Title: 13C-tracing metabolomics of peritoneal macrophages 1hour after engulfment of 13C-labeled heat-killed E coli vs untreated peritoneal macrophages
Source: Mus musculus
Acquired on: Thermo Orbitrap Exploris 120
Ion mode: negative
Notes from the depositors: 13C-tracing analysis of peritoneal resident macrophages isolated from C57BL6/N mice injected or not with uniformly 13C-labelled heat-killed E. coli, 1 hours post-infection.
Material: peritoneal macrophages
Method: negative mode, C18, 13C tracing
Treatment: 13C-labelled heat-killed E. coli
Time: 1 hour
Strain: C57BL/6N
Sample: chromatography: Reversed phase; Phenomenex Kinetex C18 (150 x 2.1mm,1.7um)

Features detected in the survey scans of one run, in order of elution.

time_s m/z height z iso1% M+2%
119 208.062 2.9e5 - - -
119 489.271 2.3e5 - - -
119 468.815 1.8e5 - - -
120 457.245 3.8e5 - - -
120 166.051 3.4e5 - - -
120 470.821 3.3e5 - - -
120 297.047 3.2e5 - - -
120 291.160 3.1e5 - - -
120 557.461 2.2e5 - - -
120 363.166 1.7e5 - - -
120 963.407 1.6e5 - - -
120 373.242 1.1e5 - - -
120 387.287 9.3e5 1 22 -
120 405.213 8.8e5 - - -
120 353.215 7.9e5 1 26 34
120 345.192 7.6e5 1 21 -
120 911.460 6.6e5 2 117 -
120 211.127 5.6e5 - - -
120 391.197 5.4e5 1 23 -
120 387.239 4.5e5 - - -
120 385.223 3.6e5 - - -
120 215.051 2.9e5 - - -
120 462.815 2.5e5 - - -
120 515.286 2.1e5 - - -
120 330.200 1.9e5 - - -
120 629.355 1.8e5 - - -
120 664.347 1.7e5 - - -
120 153.092 1.7e5 - - -
120 375.277 1.5e5 - - -
120 766.539 1.5e5 - - -
120 517.302 1.5e5 - - -
120 559.312 1.3e5 - - -
120 425.258 7.6e5 - - -
120 903.463 6.3e5 2 118 -
120 464.320 5.4e5 - - -
120 443.229 5.0e5 1 27 -
120 321.211 4.7e5 - - -
120 919.459 3.8e5 2 90 -
120 571.312 3.6e5 - - -
120 461.311 2.6e5 2 88 -
